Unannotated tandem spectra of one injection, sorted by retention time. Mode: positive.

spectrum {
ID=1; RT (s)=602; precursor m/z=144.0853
m/z	Abund [%]
41.0397	5
42.0370	5
43.0554	19
44.0151	5
46.0292	5
55.0553	18
57.0363	12
58.9520	7
70.0656	17
77.0398	7
81.0706	10
98.0613	7
103.0554	7
115.0591	12
128.0513	10
129.0615	7
142.0647	7
144.0819	100
}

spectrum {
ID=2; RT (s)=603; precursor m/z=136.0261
m/z	Abund [%]
55.0281	2
65.0406	16
67.0300	9
77.0386	11
91.0585	10
92.0267	23
93.0596	6
94.0410	11
109.0112	41
119.0379	100
121.0922	2
136.0246	66
}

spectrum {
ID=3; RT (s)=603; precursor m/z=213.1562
m/z	Abund [%]
42.0342	67
43.0185	67
45.0344	67
67.0576	67
69.0715	100
71.0714	67
88.0767	100
93.0704	67
95.0878	67
95.9366	67
109.9966	67
119.0395	100
122.0715	67
123.0938	67
149.0241	67
157.0820	67
168.1432	67
200.8787	67
}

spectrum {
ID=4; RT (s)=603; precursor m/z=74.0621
m/z	Abund [%]
41.0397	9
42.0333	69
43.0194	100
44.0496	24
45.0193	5
46.0654	39
47.0290	5
47.3496	5
48.4799	5
48.6611	5
49.4674	5
49.7366	5
51.0464	5
56.0503	27
57.0363	9
58.0298	24
59.0383	9
74.0654	24
}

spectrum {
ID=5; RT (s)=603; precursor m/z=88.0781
m/z	Abund [%]
41.0397	3
42.0342	12
43.0185	100
44.0496	4
45.0373	3
46.0664	19
53.0406	2
56.0524	8
58.0298	3
60.0447	8
70.0656	2
72.0427	2
88.0767	3
}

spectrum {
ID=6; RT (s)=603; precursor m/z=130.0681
m/z	Abund [%]
41.0388	21
42.0342	3
43.0185	5
44.0515	3
51.0264	2
53.0406	3
53.9018	2
56.0503	13
57.0735	3
70.0691	12
71.0489	5
74.0969	3
77.0373	11
84.0444	23
85.0304	3
103.0554	25
128.0528	7
130.0677	100
}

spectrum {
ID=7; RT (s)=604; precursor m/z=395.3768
m/z	Abund [%]
50.9822	67
93.1220	67
95.0865	67
113.0973	67
114.0648	67
123.1251	67
156.9818	67
197.2029	33
199.9219	33
200.2480	33
250.1277	67
263.7692	67
307.0196	67
328.2820	67
377.3631	100
378.2700	67
391.9600	67
395.3813	100
}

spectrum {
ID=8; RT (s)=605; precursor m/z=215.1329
m/z	Abund [%]
43.0222	66
49.9728	66
60.9674	66
74.0969	66
85.8840	34
86.1016	34
88.0200	34
93.0745	34
95.0892	100
96.8778	34
97.0909	34
98.9582	34
100.9646	66
103.8588	34
104.0207	34
105.0726	34
126.0995	66
191.1207	66
}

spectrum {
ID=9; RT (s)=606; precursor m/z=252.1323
m/z	Abund [%]
41.0406	11
43.0204	28
44.9675	6
57.0692	11
59.0524	28
86.0664	11
87.0470	22
101.0607	100
108.0845	11
136.0640	11
150.0295	11
162.0814	11
178.0568	11
196.0658	64
196.9721	28
223.9816	31
224.1015	28
224.9902	22
}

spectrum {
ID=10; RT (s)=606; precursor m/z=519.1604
m/z	Abund [%]
144.0280	14
147.0697	26
159.0699	66
161.1380	14
168.1379	14
169.1325	14
207.0424	26
240.9690	40
243.0504	26
281.0594	40
300.9429	26
326.9745	26
344.9426	26
382.3206	52
405.8875	26
422.9320	66
482.8994	86
500.9054	100
}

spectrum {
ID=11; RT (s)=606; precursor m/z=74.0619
m/z	Abund [%]
41.0298	4
41.8795	4
42.0361	65
42.8979	4
43.0195	100
43.5622	4
43.8372	4
44.0524	21
45.0316	4
46.0664	53
46.7413	4
47.9180	4
48.7975	4
56.0493	29
57.0342	8
58.0320	21
59.0384	12
74.0619	21
}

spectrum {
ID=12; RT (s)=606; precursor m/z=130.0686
m/z	Abund [%]
41.0397	11
42.0224	2
43.0195	4
44.0161	4
46.9867	4
51.0264	2
53.0396	2
56.0504	9
57.0724	7
60.0447	4
61.9490	4
70.0680	4
77.0386	12
84.0445	21
103.0569	30
105.0437	4
128.0545	9
130.0661	100
}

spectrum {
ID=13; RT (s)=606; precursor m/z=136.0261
m/z	Abund [%]
65.0407	16
67.0312	4
68.9805	4
77.0374	10
78.0336	3
82.0454	2
91.0573	7
92.0267	20
93.0610	3
94.0410	12
108.0070	3
109.0128	50
119.0380	100
120.0876	2
136.0247	69
}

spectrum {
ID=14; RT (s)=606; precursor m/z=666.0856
m/z	Abund [%]
58.9132	40
119.0380	40
136.0296	40
177.1147	40
186.0757	20
194.9261	20
196.9701	20
197.1141	20
202.8216	20
267.9649	20
268.8629	20
269.1510	20
270.9894	20
272.1010	20
524.0685	40
569.9404	40
652.8618	40
666.0779	100
}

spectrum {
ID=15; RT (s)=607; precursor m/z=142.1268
m/z	Abund [%]
41.0398	11
42.0343	49
43.0185	7
44.0506	100
55.0553	18
60.0447	11
69.0459	7
70.0668	14
80.0514	7
82.1154	7
83.0285	7
84.0832	11
86.0638	11
96.0854	7
100.0517	7
115.0561	7
124.0516	7
139.1004	7
}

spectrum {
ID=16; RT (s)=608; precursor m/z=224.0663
m/z	Abund [%]
41.0398	22
45.0354	59
57.0724	17
59.0503	63
73.0278	22
78.9862	32
86.0612	17
87.0497	29
88.0240	17
89.0276	17
122.0328	17
136.0657	17
147.0152	22
149.0242	22
150.0330	56
165.1463	17
167.9995	100
181.0926	17
}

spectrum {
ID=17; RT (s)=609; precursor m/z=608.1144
m/z	Abund [%]
70.0644	31
120.8712	31
130.0693	47
138.0614	47
144.0718	31
168.0704	31
186.0833	47
204.0925	100
287.7356	31
294.9558	31
309.2891	31
320.2722	16
322.6786	16
535.8836	47
552.3463	31
562.9095	47
563.9103	47
576.7275	31
}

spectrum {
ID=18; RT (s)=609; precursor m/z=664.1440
m/z	Abund [%]
97.0286	14
116.9800	9
136.0656	44
142.8514	9
232.0946	18
391.9987	9
428.0572	100
444.1157	14
495.2752	18
496.3016	9
524.0844	69
542.0893	38
551.3493	18
552.3596	39
562.9196	9
607.4265	22
608.4245	78
647.4542	14
}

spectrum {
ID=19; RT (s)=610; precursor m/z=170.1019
m/z	Abund [%]
41.0406	3
43.0176	3
44.0505	8
57.0713	7
65.0418	8
68.0510	4
72.0832	3
77.0398	4
83.0630	13
92.0509	34
93.0595	100
96.0440	8
97.0313	3
124.0890	14
152.0658	4
153.0726	4
155.0927	8
170.1006	26
}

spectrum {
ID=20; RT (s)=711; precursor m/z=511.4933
m/z	Abund [%]
91.1162	79
109.1037	50
111.0440	100
113.1390	79
117.0924	50
117.8876	50
121.0411	50
124.9625	50
127.0750	50
129.0630	50
130.9587	50
131.9496	50
133.0902	79
207.1312	50
208.0545	50
211.9689	50
213.9028	50
216.9287	50
}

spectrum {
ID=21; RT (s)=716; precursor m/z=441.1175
m/z	Abund [%]
83.0515	100
85.1029	64
87.0509	64
89.1018	64
90.0542	64
101.0182	64
103.8888	64
104.0049	64
108.9702	64
118.1151	64
120.1245	64
123.1235	64
140.8812	64
146.8481	64
151.0519	64
153.1317	64
156.1060	64
243.8528	100
}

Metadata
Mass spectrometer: ABI Sciex 6600 TripleTOF
Run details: run type: pooled QC; chromatography: Reversed phase; ACQUITY UPLC BEH Amide (100 x 2.1mm,1.7um); material: Breast cancer cells; treatment: quality control
Title: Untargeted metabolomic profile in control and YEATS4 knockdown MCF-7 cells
